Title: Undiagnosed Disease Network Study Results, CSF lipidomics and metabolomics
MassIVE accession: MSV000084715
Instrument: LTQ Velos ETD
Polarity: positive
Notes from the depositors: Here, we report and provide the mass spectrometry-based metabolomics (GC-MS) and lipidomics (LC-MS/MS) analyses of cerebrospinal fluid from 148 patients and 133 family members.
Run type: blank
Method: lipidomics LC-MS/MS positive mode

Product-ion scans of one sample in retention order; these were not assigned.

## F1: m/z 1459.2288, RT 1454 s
1336.0380,100
1410.0339,50
1321.9515,47
1247.9573,33
1335.2970,27
1352.0675,25
1234.0240,25
1262.0355,15
1442.1262,14
1409.4039,13

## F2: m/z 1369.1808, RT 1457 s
1337.0120,100
1248.9280,24
1353.0229,11
1160.9460,4
1175.1953,3
1335.5753,3
1337.8657,3
1262.9325,3
1247.3615,2
1174.4800,2

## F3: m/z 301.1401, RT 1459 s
301.1363,100
240.2589,25
283.2437,8
259.0086,2
241.2091,2
245.0381,2
125.0757,2
255.2494,1
171.0744,1
221.2536,1

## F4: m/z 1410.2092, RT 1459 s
1323.0120,100
1393.5032,46
1357.9805,45
1160.9260,34
1392.7511,32
1402.2032,32
1352.2161,26
1267.3910,22
1356.9883,22
981.1737,19

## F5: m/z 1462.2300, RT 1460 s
1339.1139,100
1413.2538,42
1325.0789,38
1251.0625,34
1338.1713,25
1427.2682,24
1355.0469,21
1237.0488,17
1324.3431,16
1445.0530,13

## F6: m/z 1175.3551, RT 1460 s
237.0787,100
238.0787,21
223.0617,8
130.8988,7
625.4294,6
959.0486,6
233.9387,6
868.1335,6
137.0996,6
138.9694,6

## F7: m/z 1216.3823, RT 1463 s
1198.7666,100
1132.8656,73
1199.9106,60
1178.4193,58
1129.2358,40
1159.6802,37
1179.1573,36
920.8049,35
1181.6562,32
1186.9940,30

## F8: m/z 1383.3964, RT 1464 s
1334.8308,100
355.1601,42
429.0001,38
1349.2284,26
430.0205,20
503.0899,18
431.0723,18
1335.5652,16
1318.9392,16
504.0502,15

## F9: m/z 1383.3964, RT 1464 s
1334.1874,100
354.9766,44
429.1166,33
503.3176,29
430.0797,27
1332.9526,23
504.2091,23
341.0844,22
371.1169,14
1318.1342,13

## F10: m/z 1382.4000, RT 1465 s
1333.3445,100
429.1000,61
355.0678,35
1332.4736,27
503.1540,26
1347.1877,25
341.1094,13
1331.4315,12
519.1320,6
415.2157,5

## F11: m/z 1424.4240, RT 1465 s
1375.8160,100
1390.0782,96
1337.2723,92
1249.0275,86
1340.8656,68
1407.2100,51
1388.7047,48
1160.2014,48
1367.3916,37
1072.9877,26

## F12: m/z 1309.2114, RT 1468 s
1277.0780,100
1189.0133,50
1293.1144,29
1101.0500,9
1115.2422,8
1027.0341,3
1187.2078,3
1203.0406,3
1291.9193,3
1275.5613,2

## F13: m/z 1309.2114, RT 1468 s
1276.0233,100
1188.0658,42
1292.0225,28
1100.1639,10
1187.0945,8
1114.0819,7
1274.5829,3
1026.1233,3
1099.0214,2
1202.2842,2

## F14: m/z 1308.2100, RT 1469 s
1274.9932,100
1187.0330,51
1291.0221,29
1099.0161,15
1113.0406,9
1186.4180,8
1201.0669,4
1024.9646,4
1273.7109,3
1289.8538,2

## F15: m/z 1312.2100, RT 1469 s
1278.9803,100
1191.0367,40
1295.0106,30
1190.1697,14
1102.9225,11
1277.8282,10
1117.0295,6
1294.1672,5
1101.9998,3
1280.1075,3

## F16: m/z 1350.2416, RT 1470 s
1332.9172,100
1289.9149,99
1185.7833,96
1263.1907,94
1266.2932,60
1301.9628,59
1296.7184,58
668.2892,57
1299.9415,53
1293.3594,51

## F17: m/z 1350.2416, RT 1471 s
1332.5254,100
1261.8817,91
1304.7487,86
1331.6066,85
1232.4172,74
341.0331,51
1288.7134,50
1213.9181,46
1291.0770,45
1298.9678,45

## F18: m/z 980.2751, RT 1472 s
281.0511,100
341.0177,87
221.0843,86
355.0701,67
149.0448,55
299.0617,43
359.0285,38
342.0179,37
225.0429,36
147.0656,34

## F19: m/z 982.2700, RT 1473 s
281.0510,100
221.0843,90
341.0175,78
149.0448,62
355.0699,60
299.0617,41
225.0429,38
147.0656,37
359.0284,35
342.0180,35

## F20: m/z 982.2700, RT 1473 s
429.0865,100
281.0635,86
503.1074,69
430.0984,63
505.0969,57
504.1243,55
431.0750,54
355.0811,50
341.0389,37
282.0532,32

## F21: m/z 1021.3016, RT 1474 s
1019.7281,100
1003.5371,22
961.7441,15
663.6906,14
1004.7954,8
960.6390,7
962.5706,7
985.7519,6
936.1476,5
982.7930,5

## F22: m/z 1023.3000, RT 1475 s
962.5207,100
994.9761,98
987.8098,97
1006.0609,74
503.0162,50
985.7128,39
748.7318,38
665.6964,34
666.3282,34
339.2484,18

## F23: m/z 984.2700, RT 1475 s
221.0839,100
281.0507,96
149.0447,76
341.0168,67
343.0148,66
283.0483,59
282.0511,54
357.0669,52
342.0174,51
355.0698,50

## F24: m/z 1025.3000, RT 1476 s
988.8136,100
1007.1213,73
429.2850,42
802.8426,40
989.8731,40
579.2849,34
983.0482,33
997.8942,31
1007.8187,28
280.8800,24

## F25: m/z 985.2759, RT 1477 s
431.0449,100
282.9973,81
432.0301,79
506.0641,74
505.0640,73
507.0377,72
433.0289,65
357.0259,52
281.0085,51
430.0516,50

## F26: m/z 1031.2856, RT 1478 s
1013.7571,100
995.5613,83
1000.8072,66
935.6463,56
996.5495,52
1012.6058,41
973.5369,41
971.5994,33
970.6391,30
1014.5524,27

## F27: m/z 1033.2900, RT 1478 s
999.7438,100
1000.8040,45
1015.8956,31
983.7700,18
984.8049,17
1016.8710,7
997.6691,7
998.5780,6
973.0366,5
996.7216,4

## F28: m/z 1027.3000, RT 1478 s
998.0443,100
969.7725,34
966.8398,30
997.4182,30
939.9628,28
991.5493,27
967.7640,26
971.6849,23
1009.8677,21
989.8264,21

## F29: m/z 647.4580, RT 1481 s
647.4509,100
441.2623,32
591.4016,11
385.2220,3
630.5172,3
347.1602,2
442.0510,1
535.3378,1
629.5706,1
329.1645,1

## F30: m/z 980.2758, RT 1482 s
281.0509,100
341.0175,91
221.0842,82
355.0698,69
149.0448,46
299.0615,44
359.0284,36
415.0366,36
225.0429,32
147.0655,31

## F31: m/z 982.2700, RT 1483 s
281.0508,100
221.0840,83
341.0172,74
149.0446,61
355.0699,59
299.0617,42
282.0517,35
343.0155,34
359.0285,34
147.0655,34

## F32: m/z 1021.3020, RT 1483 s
1003.8867,100
963.8258,66
985.6946,56
962.5643,49
986.3042,37
953.1760,34
902.7408,29
834.8525,26
743.5154,24
882.4615,23

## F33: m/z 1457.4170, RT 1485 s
1409.4843,100
1408.7196,79
1335.0492,37
429.0839,34
1423.3419,28
503.1668,27
356.1297,24
341.0274,22
1407.7413,19
430.0623,17

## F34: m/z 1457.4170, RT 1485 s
1408.0787,100
428.9064,66
355.0362,50
503.0989,34
430.0396,33
1422.4865,28
1421.8522,26
1407.2611,21
340.9564,18
1406.5116,16

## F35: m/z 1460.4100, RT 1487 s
1336.8840,100
1410.8652,84
1425.2307,36
504.9987,23
1409.8506,18
431.1018,17
429.0216,16
1353.1357,15
430.1969,15
1249.2037,14

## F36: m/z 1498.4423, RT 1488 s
1450.9899,100
1448.8456,78
1479.8628,54
1246.6979,48
1449.8702,37
1012.1282,27
1440.6310,20
1478.7245,18
1335.3177,14
1320.5562,12

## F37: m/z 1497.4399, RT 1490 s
1479.7377,100
1450.2787,79
1325.8574,75
1449.2212,68
1335.2555,61
1452.0245,57
1409.0703,42
1277.5219,38
1410.1552,36
1461.8033,35

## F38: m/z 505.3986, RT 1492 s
149.0450,100
283.0474,87
281.0511,69
147.0658,55
328.9630,53
269.0142,53
253.0185,46
299.0626,46
326.6931,41
397.0262,40

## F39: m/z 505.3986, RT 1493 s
496.9443,100
487.3377,79
283.0648,77
252.9811,61
281.0826,59
488.3384,49
417.1437,44
282.0359,34
445.0166,29
447.0336,27

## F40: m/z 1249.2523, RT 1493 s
1217.0271,100
1129.0720,34
1233.0543,25
1201.2253,20
1041.0743,12
1055.1255,9
1128.2462,8
1143.1440,7
967.0971,5
1200.5448,4

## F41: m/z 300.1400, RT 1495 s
256.1990,100
258.3083,96
80.9784,87
264.8547,81
170.8618,75
254.2424,66
241.0050,64
213.9076,32
82.1147,28
72.0317,23

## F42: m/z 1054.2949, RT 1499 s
355.0702,100
281.0508,99
221.0841,91
341.0178,63
149.0449,45
299.0611,43
225.0430,34
359.0280,29
266.9997,26
147.0659,25

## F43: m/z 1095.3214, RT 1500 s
1077.9225,100
1078.8724,72
1077.0734,69
1038.2274,36
1074.8867,29
441.2793,25
980.5950,21
1050.3704,20
662.6547,18
1035.0981,17

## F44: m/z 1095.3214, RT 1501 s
1075.9783,100
1077.3781,96
1078.0830,58
1074.8792,50
1089.3556,36
1035.6418,23
1048.1105,22
979.5157,20
733.5511,19
1085.7722,14

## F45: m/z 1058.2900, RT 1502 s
357.0181,100
355.1137,80
356.1299,73
431.1127,54
505.1177,54
1041.2368,40
358.0215,40
281.0615,35
283.0981,34
429.0878,29

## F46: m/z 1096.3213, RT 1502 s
1075.8679,100
1079.6772,55
1062.7679,55
972.6352,47
980.3713,44
1030.4503,32
1076.8838,21
1020.7515,19
358.4016,17
1073.6323,16

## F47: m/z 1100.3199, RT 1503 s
1076.6166,100
1074.8115,99
1091.6971,94
1077.8702,90
640.0180,87
1072.3888,70
1040.9265,50
1082.8795,43
610.1443,38
1089.4552,36

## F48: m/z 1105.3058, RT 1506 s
1075.0564,100
1077.9089,56
1089.5662,35
1088.5470,29
1076.1189,26
1063.5927,21
990.7573,21
1008.7601,21
1046.9719,17
1071.7096,16

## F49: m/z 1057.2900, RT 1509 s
355.0861,100
280.9789,95
357.0671,74
356.0801,64
1040.1335,48
504.0468,37
503.1729,36
431.0874,35
505.0803,34
267.0325,33

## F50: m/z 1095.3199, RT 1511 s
1075.8928,100
1077.6305,73
1074.9895,65
1078.8793,24
1010.7431,21
963.7607,13
925.8828,13
1065.8821,10
1076.6353,10
819.5487,10

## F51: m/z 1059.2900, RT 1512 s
570.4312,100
498.7437,83
240.0900,82
915.6578,79
251.3128,78
615.5160,75
406.2886,75
721.3525,75
528.3327,71
599.4916,70

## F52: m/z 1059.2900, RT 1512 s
357.0427,100
355.1290,83
356.0809,72
431.0770,61
281.0043,57
1040.7261,51
505.0732,50
343.0486,44
432.0140,40
1041.7119,40

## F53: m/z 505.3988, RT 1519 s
283.0469,100
281.0855,74
417.1215,69
282.1128,59
487.5107,57
496.9133,53
253.0839,46
221.1019,25
284.0538,20
445.3630,20

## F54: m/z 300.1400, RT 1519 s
283.2870,100
241.1595,22
258.3174,19
282.2523,12
239.1573,7
140.0457,6

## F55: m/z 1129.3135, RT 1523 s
221.0840,100
281.0507,81
355.0693,67
341.0167,63
149.0445,60
147.0655,36
225.0429,36
207.0319,32
299.0614,30
356.0706,30

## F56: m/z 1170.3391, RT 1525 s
1153.8448,100
1152.6394,60
1119.5518,54
1138.9041,40
1003.8018,23
1168.6630,15

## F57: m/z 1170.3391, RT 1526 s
1121.8992,100
1139.7256,72
1115.7755,71
1152.3981,63
1120.0469,57
742.4116,41
1110.5536,34
1126.7571,26

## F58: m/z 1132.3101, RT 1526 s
431.0367,100
429.0172,80
430.0726,76
355.0649,69
357.0112,66
356.0552,66
1115.2390,44
432.0876,39
340.9866,38
343.0153,36

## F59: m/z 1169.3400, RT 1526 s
752.7039,100
1150.7356,93
1151.9321,78
1135.9121,69
689.5479,67
1132.8809,65
1126.1475,63
1126.9677,57
1128.4650,28
816.6754,24

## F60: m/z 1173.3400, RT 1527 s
1144.4762,100
1134.7697,91
1043.0861,43
1113.6183,43
707.6646,27
1135.7739,18
920.8204,17
1154.8276,16
